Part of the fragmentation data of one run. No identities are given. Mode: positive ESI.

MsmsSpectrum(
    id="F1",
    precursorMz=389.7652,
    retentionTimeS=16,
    Mz=np.array([175.1164, 271.0259, 283.1177, 352.0902, 171.0479, 343.0227, 320.9265, 153.0382, 211.7597, 262.0441, 282.0507, 235.0722, 355.0010, 380.9407, 177.0565, 269.1489, 122.9228, 165.9904, 213.0705, 216.0132, 225.0349, 227.0482, 315.0471, 299.9779, 197.1075, 271.0685, 317.0422, 365.0398, 369.0501, 297.0797, 298.0442, 324.0496, 327.0175, 256.0076, 267.2166, 366.1050]),
    RelativeIntensity=np.array([100, 91, 68, 65, 60, 59, 58, 57, 55, 54, 54, 53, 53, 53, 50, 50, 49, 49, 49, 49, 48, 48, 48, 47, 46, 46, 46, 46, 46, 45, 45, 45, 45, 44, 44, 44])
)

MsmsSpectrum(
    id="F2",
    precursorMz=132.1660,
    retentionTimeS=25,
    Mz=np.array([116.0699, 110.0191, 130.0499, 117.0466, 103.9099, 115.0873]),
    RelativeIntensity=np.array([100, 55, 54, 39, 31, 24])
)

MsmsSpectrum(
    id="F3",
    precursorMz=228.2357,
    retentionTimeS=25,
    Mz=np.array([167.0729, 157.9500, 201.0425, 211.1279, 205.0231, 210.9545, 226.1096, 120.0820, 185.0389, 209.1578, 142.9569, 198.0826, 226.1881, 186.1015, 113.9630, 128.9533, 145.9294, 226.1395, 97.9693, 108.0185, 177.0556, 225.0516, 149.0563, 171.9695, 209.0859, 200.0562, 168.0545, 158.0601, 166.0870, 160.0350]),
    RelativeIntensity=np.array([100, 84, 81, 79, 75, 73, 72, 64, 64, 64, 63, 63, 63, 61, 58, 58, 57, 57, 55, 51, 51, 51, 46, 46, 46, 45, 42, 39, 39, 21])
)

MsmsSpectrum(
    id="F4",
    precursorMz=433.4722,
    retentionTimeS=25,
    Mz=np.array([228.1189, 167.0886, 314.0186, 199.8621, 210.1085, 226.1634, 257.0931, 198.0518, 415.2240, 164.9198, 165.0527, 94.9947, 244.0729, 281.0677, 416.8515, 271.0770, 366.1869, 147.0372, 254.1155, 213.1479, 391.1661]),
    RelativeIntensity=np.array([100, 23, 23, 22, 22, 22, 22, 20, 19, 19, 19, 18, 18, 17, 17, 15, 15, 13, 12, 6, 6])
)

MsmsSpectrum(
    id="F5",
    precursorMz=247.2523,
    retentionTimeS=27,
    Mz=np.array([230.1012, 118.0866, 184.0927, 215.9720, 116.1055, 231.1053, 113.8419, 118.1080, 128.9552, 148.0606, 245.1870, 229.0060, 229.2168, 201.1186, 80.9492, 229.9344, 184.1143, 113.9629, 189.0828, 178.0790, 245.0966, 160.9979, 130.0488, 185.1174, 186.1123]),
    RelativeIntensity=np.array([100, 65, 55, 52, 41, 41, 39, 37, 36, 34, 33, 32, 32, 31, 30, 30, 29, 29, 29, 28, 25, 24, 23, 18, 4])
)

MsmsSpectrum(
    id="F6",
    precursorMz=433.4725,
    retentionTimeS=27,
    Mz=np.array([228.1177, 123.0810, 424.4132, 189.1129, 172.9807, 208.1259, 342.0501, 139.1076, 229.1233, 354.1111, 96.0506, 271.8604, 357.2031, 369.2469, 227.9984, 411.2437, 166.0895, 97.1163, 251.0700, 257.0898, 193.0240, 325.1986, 414.8631, 330.1656, 362.9157, 302.9751, 328.9952, 431.2039, 348.8623, 379.9567, 357.0264, 128.1340, 229.1506]),
    RelativeIntensity=np.array([100, 21, 21, 19, 18, 18, 17, 17, 17, 17, 16, 15, 14, 14, 13, 13, 12, 12, 12, 12, 11, 11, 11, 10, 10, 10, 9, 9, 9, 8, 7, 7, 4])
)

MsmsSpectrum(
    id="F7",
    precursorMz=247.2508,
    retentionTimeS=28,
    Mz=np.array([230.0997, 118.0850, 229.1173, 195.0667, 184.1088, 120.0818, 245.1868, 201.1193, 200.1461, 157.9624, 245.1339, 202.1271, 229.9041, 121.0716, 177.0396, 144.9550, 200.0504, 212.0858, 119.0896, 187.1070, 100.9856, 130.0510, 229.1504, 143.0186, 134.0450, 189.2032, 192.0603]),
    RelativeIntensity=np.array([100, 89, 73, 62, 55, 51, 48, 46, 45, 44, 44, 41, 40, 39, 39, 38, 38, 38, 37, 36, 35, 34, 29, 28, 23, 12, 12])
)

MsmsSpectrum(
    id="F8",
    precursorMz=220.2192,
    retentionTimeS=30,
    Mz=np.array([148.1176, 196.0602, 176.1203, 102.9931, 186.0471, 132.0466, 132.1036, 175.0859, 198.9797, 95.0781, 184.0954, 203.0817, 157.9725, 112.0824, 196.1940, 191.7958]),
    RelativeIntensity=np.array([100, 95, 91, 81, 81, 79, 75, 75, 71, 64, 57, 52, 46, 27, 24, 10])
)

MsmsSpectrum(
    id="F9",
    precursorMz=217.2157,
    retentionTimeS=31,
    Mz=np.array([201.0677, 141.0859, 215.1401, 183.1005, 116.0712, 107.0404, 189.0637, 173.1246]),
    RelativeIntensity=np.array([100, 83, 83, 75, 60, 57, 53, 50])
)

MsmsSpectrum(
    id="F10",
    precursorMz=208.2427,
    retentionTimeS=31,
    Mz=np.array([206.1329, 142.9996, 166.0792, 155.9532, 147.9868, 188.1237, 187.0554, 189.0308, 197.1873, 136.9452, 168.9740, 110.0692, 161.9562, 186.0769, 165.0334]),
    RelativeIntensity=np.array([100, 24, 23, 23, 21, 20, 19, 19, 18, 18, 17, 17, 16, 15, 2])
)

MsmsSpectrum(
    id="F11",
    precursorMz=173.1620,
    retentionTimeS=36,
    Mz=np.array([130.0103, 140.9818, 130.1191, 115.0359, 158.0749, 158.0024, 171.0937, 125.9093]),
    RelativeIntensity=np.array([100, 92, 78, 73, 67, 63, 20, 10])
)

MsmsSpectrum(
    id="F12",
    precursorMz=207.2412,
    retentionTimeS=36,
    Mz=np.array([188.1283, 186.9517, 166.9495, 188.0699, 105.9315, 198.8756, 188.0197, 186.0469, 170.1169, 189.9893, 189.1264, 156.0773, 98.0420, 133.1162, 188.9157, 187.0197, 190.1100]),
    RelativeIntensity=np.array([100, 55, 51, 50, 46, 44, 43, 42, 41, 35, 34, 32, 31, 28, 28, 26, 14])
)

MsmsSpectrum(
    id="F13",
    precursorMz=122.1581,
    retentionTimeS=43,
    Mz=np.array([104.0801, 106.0666, 113.0088, 120.0096]),
    RelativeIntensity=np.array([100, 72, 28, 17])
)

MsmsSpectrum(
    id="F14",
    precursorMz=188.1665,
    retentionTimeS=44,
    Mz=np.array([146.0605, 143.0729, 118.0632, 145.9319, 131.9615, 125.9827, 130.9554, 152.0049, 142.9850, 160.0748, 121.9728, 159.9892, 167.9740, 144.0792, 118.1293, 140.9816, 130.9265]),
    RelativeIntensity=np.array([100, 73, 68, 61, 60, 58, 58, 55, 54, 52, 51, 49, 49, 38, 23, 23, 19])
)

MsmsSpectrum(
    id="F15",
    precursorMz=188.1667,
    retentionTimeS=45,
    Mz=np.array([146.0568, 119.0654, 142.0609, 118.0617, 145.9547, 92.8846, 146.9329, 99.8528, 91.0527, 115.0527, 170.0538, 119.9006]),
    RelativeIntensity=np.array([100, 22, 22, 22, 22, 19, 19, 19, 18, 17, 16, 13])
)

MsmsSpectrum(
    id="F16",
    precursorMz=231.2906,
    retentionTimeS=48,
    Mz=np.array([229.1158, 128.9524, 183.1144, 184.1164, 195.1356, 211.1097, 212.1025, 229.1528, 135.0536, 154.9802, 131.1057, 185.0463, 229.2190, 223.9953, 229.0052, 130.1187, 97.9689, 144.9953, 217.1044, 133.0218, 143.9501, 220.9385, 97.9886, 133.9575]),
    RelativeIntensity=np.array([100, 52, 49, 49, 48, 48, 46, 45, 44, 39, 38, 38, 38, 37, 36, 35, 34, 34, 34, 32, 32, 31, 8, 5])
)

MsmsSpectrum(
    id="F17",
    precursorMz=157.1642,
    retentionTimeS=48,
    Mz=np.array([97.9728, 141.0863, 127.0614, 120.0226, 111.0437, 148.0517, 155.0297, 155.0792, 92.0732, 116.9772, 141.0491, 112.0735, 129.0632, 113.9604, 106.9906, 111.0815]),
    RelativeIntensity=np.array([100, 98, 97, 88, 82, 82, 79, 79, 77, 75, 74, 61, 61, 54, 46, 33])
)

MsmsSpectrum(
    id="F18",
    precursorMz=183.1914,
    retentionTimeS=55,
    Mz=np.array([141.9539, 123.0406, 181.0767, 151.9431, 118.9392, 155.0666, 181.1314, 130.0459, 152.0388, 143.9523, 148.0369, 169.9574, 137.0750, 97.9708, 137.1239, 159.9611, 113.9687, 127.1038, 143.9308, 166.0887, 125.9847, 126.9693, 143.8854, 141.1632, 165.0006, 162.9089]),
    RelativeIntensity=np.array([100, 64, 50, 48, 42, 38, 36, 32, 31, 30, 30, 30, 30, 28, 27, 27, 27, 25, 24, 24, 23, 23, 19, 13, 11, 4])
)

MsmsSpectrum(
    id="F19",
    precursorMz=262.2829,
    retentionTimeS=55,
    Mz=np.array([198.1095, 132.1029, 213.0886, 177.0176, 205.0393, 181.8444, 120.9922, 152.9234, 241.1088, 244.1151, 246.1182, 242.0954, 174.9902]),
    RelativeIntensity=np.array([100, 87, 75, 70, 70, 64, 62, 57, 43, 39, 39, 36, 33])
)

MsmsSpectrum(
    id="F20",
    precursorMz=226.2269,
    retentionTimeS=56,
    Mz=np.array([104.9973, 183.1140, 213.1322, 209.1653, 116.0734, 209.1941, 172.9850, 113.9305, 179.0539, 185.0920, 186.9592, 141.9586, 152.9799, 146.9302, 207.1300, 167.0645, 117.9323, 187.9590, 179.1152, 113.9602, 211.1123, 209.0790, 177.0017, 173.1238, 156.0270]),
    RelativeIntensity=np.array([100, 100, 96, 86, 83, 76, 72, 69, 69, 65, 62, 61, 61, 59, 59, 58, 55, 54, 52, 51, 49, 45, 42, 41, 15])
)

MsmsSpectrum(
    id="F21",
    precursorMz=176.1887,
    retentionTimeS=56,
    Mz=np.array([128.0185, 158.0005, 161.9452, 141.0875, 143.0608, 131.0009, 159.0263, 141.0308, 159.0740, 143.1060, 158.9573, 156.0245, 140.1061, 97.0609, 160.9653]),
    RelativeIntensity=np.array([100, 98, 94, 92, 91, 89, 85, 83, 79, 70, 70, 68, 58, 55, 51])
)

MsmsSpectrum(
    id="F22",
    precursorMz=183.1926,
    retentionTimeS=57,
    Mz=np.array([141.9568, 97.9673, 181.0804, 165.0875, 137.0563, 130.0617, 159.9686, 181.1768, 125.0773, 171.9006, 143.9546, 165.0517, 165.8323, 125.0261, 170.0456, 142.9751, 158.9409, 155.0690, 114.0515, 138.0458, 113.9623, 127.0701, 109.0980, 146.0607, 167.1031, 123.0743, 125.0595, 89.9358, 143.9355, 109.0273, 161.1738, 142.0819, 164.1046, 146.9953]),
    RelativeIntensity=np.array([100, 75, 71, 64, 54, 46, 46, 46, 45, 43, 42, 42, 40, 39, 39, 38, 38, 37, 35, 35, 33, 33, 31, 31, 31, 30, 29, 29, 28, 27, 19, 18, 16, 8])
)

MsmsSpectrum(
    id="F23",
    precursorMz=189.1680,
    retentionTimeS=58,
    Mz=np.array([118.0622, 144.0858, 109.9433, 146.0618, 98.9815, 170.0598, 148.9702, 97.9646, 144.9613, 153.1274, 154.0349, 133.0467, 167.9734, 144.9828, 100.9550, 170.9808, 173.0843, 123.0780, 115.0544, 149.9627, 155.0589, 138.8440, 169.0634, 142.0635, 125.0593]),
    RelativeIntensity=np.array([100, 60, 40, 39, 38, 37, 35, 35, 32, 32, 32, 32, 32, 31, 29, 29, 29, 26, 25, 25, 25, 25, 24, 23, 23])
)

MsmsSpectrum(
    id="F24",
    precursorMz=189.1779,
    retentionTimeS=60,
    Mz=np.array([144.0927, 144.9634, 167.9724, 121.9721, 143.0722, 160.0738, 120.0765, 115.0521, 181.0451, 149.9673, 113.0187, 159.9807, 120.9743, 146.0594, 100.9748, 118.0627, 154.0148]),
    RelativeIntensity=np.array([100, 100, 96, 93, 93, 89, 82, 80, 78, 76, 73, 73, 67, 67, 64, 64, 62])
)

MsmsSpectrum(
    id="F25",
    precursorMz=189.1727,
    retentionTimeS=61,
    Mz=np.array([118.0633, 170.0917, 128.9834, 146.0569, 168.9777, 140.1456, 163.9588, 186.9585, 165.0153, 170.0632, 148.9699, 145.0903, 115.0520, 120.9816]),
    RelativeIntensity=np.array([100, 44, 34, 34, 34, 33, 33, 32, 29, 29, 26, 24, 24, 21])
)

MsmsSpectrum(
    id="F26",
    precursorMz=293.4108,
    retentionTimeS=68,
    Mz=np.array([160.1328, 109.0974, 162.9055, 183.0951, 160.0609, 165.0918, 140.1030, 177.9577, 237.1721, 251.0958, 111.1164, 209.0812, 236.0641, 179.0636, 273.2109]),
    RelativeIntensity=np.array([100, 31, 26, 25, 22, 22, 21, 21, 21, 18, 17, 17, 17, 16, 13])
)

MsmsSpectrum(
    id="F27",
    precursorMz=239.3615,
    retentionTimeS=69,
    Mz=np.array([206.9914, 221.0760, 110.0660, 223.0596, 146.9753, 166.0801, 221.2269, 219.2101, 237.1108, 153.9973, 167.0662, 237.1384, 148.9794, 142.1073]),
    RelativeIntensity=np.array([100, 96, 93, 91, 89, 84, 80, 73, 73, 69, 64, 56, 40, 11])
)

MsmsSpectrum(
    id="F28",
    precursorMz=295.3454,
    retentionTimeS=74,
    Mz=np.array([293.2394, 257.2398, 136.0770, 137.1398, 154.9868, 160.1346, 224.0359, 166.0830, 220.9847, 239.1470, 291.0872, 293.0322, 99.9577, 177.0037, 113.0060, 130.9957, 137.0256, 247.1060, 213.0007, 275.2511, 161.1304, 219.1045, 243.0801, 261.2133, 293.2060]),
    RelativeIntensity=np.array([100, 55, 53, 40, 40, 38, 37, 37, 37, 37, 37, 37, 36, 36, 33, 33, 30, 30, 29, 29, 28, 26, 26, 26, 23])
)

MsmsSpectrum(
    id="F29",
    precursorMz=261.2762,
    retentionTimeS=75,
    Mz=np.array([132.1004, 244.1153, 198.1123, 226.1374, 209.1415, 183.0919, 188.9722, 133.1060, 111.8498, 131.0526, 130.9706, 200.0713, 107.0848, 259.1783, 130.0513, 245.1132, 228.1797, 245.0322, 215.0909, 215.0033, 92.8764, 163.1141, 227.0509]),
    RelativeIntensity=np.array([100, 57, 50, 48, 46, 45, 44, 42, 38, 38, 37, 34, 33, 33, 32, 32, 31, 30, 28, 26, 15, 14, 10])
)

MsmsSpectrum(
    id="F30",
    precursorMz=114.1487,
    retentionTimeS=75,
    Mz=np.array([100.1188]),
    RelativeIntensity=np.array([100])
)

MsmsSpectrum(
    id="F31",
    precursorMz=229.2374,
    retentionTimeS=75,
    Mz=np.array([183.1095, 118.0884, 119.8999, 141.0965, 163.9359, 178.1067, 227.1589, 167.0691, 129.1235, 166.0573, 100.9668, 204.9642, 145.9280, 209.1530, 191.1801, 186.9558, 77.9777, 117.0713, 188.0429, 184.1127, 209.1847, 141.9534]),
    RelativeIntensity=np.array([100, 53, 48, 48, 48, 48, 45, 43, 42, 40, 37, 36, 35, 33, 30, 29, 27, 27, 22, 20, 13, 7])
)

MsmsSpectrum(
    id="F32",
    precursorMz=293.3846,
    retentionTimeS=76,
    Mz=np.array([160.1286, 189.0921, 224.8765, 251.0647, 235.0597, 256.1504, 91.0541, 291.1923, 216.0316, 244.9948, 163.9028, 273.2133, 143.9470, 146.1829, 162.1625]),
    RelativeIntensity=np.array([100, 54, 47, 45, 43, 41, 40, 37, 36, 36, 32, 25, 23, 23, 13])
)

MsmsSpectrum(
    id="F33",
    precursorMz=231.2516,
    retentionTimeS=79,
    Mz=np.array([229.1148, 217.1103, 184.1103, 229.2031, 199.1310, 229.1661, 138.0291, 199.9843, 167.0674, 219.0252, 183.1101, 128.9587, 155.1208, 162.9720, 208.9721, 211.1060, 190.9658, 212.9836, 118.0812, 84.0388, 172.9899, 82.9371, 188.9857, 189.0486, 192.9786, 106.9902, 180.8124, 138.0876, 205.9885, 229.0134, 133.0971]),
    RelativeIntensity=np.array([100, 86, 74, 69, 68, 68, 67, 67, 65, 64, 62, 60, 58, 58, 58, 58, 57, 57, 56, 53, 51, 49, 46, 43, 43, 42, 39, 38, 33, 25, 14])
)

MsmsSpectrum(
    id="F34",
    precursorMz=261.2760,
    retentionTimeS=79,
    Mz=np.array([132.0984, 198.1111, 175.0084, 169.0479, 241.2907, 125.0927, 244.1427, 127.1104, 251.8161, 159.1013, 244.1166, 255.7944, 116.9682, 130.0535, 223.0931, 150.0578, 169.0194, 219.9333, 200.0688, 225.1485, 130.0888, 245.0856, 259.0443, 143.1058, 245.1168, 115.0843, 130.9959, 241.0497, 244.0525, 162.1223, 117.0328, 191.0484, 247.8439, 259.1340, 208.9434]),
    RelativeIntensity=np.array([100, 36, 23, 22, 22, 22, 22, 21, 19, 19, 18, 18, 18, 18, 18, 17, 16, 16, 16, 16, 14, 14, 14, 14, 14, 13, 11, 10, 10, 10, 7, 6, 6, 5, 2])
)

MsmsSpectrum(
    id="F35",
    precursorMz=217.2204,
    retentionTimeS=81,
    Mz=np.array([174.9873, 187.9232, 137.0585, 186.0079, 123.0448, 201.1765, 177.9318, 111.0308, 112.9871, 127.0745, 197.1190, 142.0248]),
    RelativeIntensity=np.array([100, 71, 66, 60, 59, 58, 56, 52, 48, 48, 48, 26])
)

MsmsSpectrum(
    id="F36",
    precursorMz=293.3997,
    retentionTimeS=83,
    Mz=np.array([160.1311, 161.1430, 167.1103, 274.2155, 225.0556, 183.0963, 98.0945, 233.1448, 251.0332, 225.8772, 262.9786, 227.1650, 160.8728]),
    RelativeIntensity=np.array([100, 64, 56, 48, 46, 45, 41, 40, 34, 33, 30, 18, 11])
)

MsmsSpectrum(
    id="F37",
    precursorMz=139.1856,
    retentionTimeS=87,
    Mz=np.array([137.0603, 123.0799, 95.0811, 114.9795, 111.0264, 121.9680]),
    RelativeIntensity=np.array([100, 98, 96, 93, 82, 64])
)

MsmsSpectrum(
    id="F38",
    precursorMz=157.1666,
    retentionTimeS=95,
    Mz=np.array([141.0870, 127.0204, 144.9825, 91.9105, 128.9495]),
    RelativeIntensity=np.array([100, 40, 38, 30, 28])
)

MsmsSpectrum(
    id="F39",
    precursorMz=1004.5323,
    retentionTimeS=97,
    Mz=np.array([943.9888, 656.8805, 533.8979, 770.9738, 944.9977, 902.7870, 874.8709, 655.8151, 906.4556, 946.0156, 225.1239, 600.9413, 886.9895, 537.9792, 952.4280, 912.9672, 868.4969, 917.0721, 925.9514, 945.0427, 946.0890, 753.1442, 726.3724, 809.0632]),
    RelativeIntensity=np.array([100, 51, 44, 43, 43, 37, 34, 31, 30, 28, 26, 26, 26, 25, 25, 24, 22, 20, 19, 18, 17, 17, 7, 5])
)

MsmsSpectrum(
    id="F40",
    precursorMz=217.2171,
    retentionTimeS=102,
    Mz=np.array([158.9350, 107.0476, 158.9678, 206.1136, 187.9854, 199.0058, 200.0598, 210.9436, 215.1928, 147.0670, 176.9248, 200.0964, 187.1512, 128.9833, 201.1081]),
    RelativeIntensity=np.array([100, 94, 92, 89, 85, 83, 81, 75, 75, 70, 70, 70, 64, 60, 60])
)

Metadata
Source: Homo sapiens
Mass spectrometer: maXis
Sample: method: electrospray ionization (positive), C18 reverse phase, maXis Impact; material: skin swab; extract: ethanol-water (1:1); clinical group: healthy
Study: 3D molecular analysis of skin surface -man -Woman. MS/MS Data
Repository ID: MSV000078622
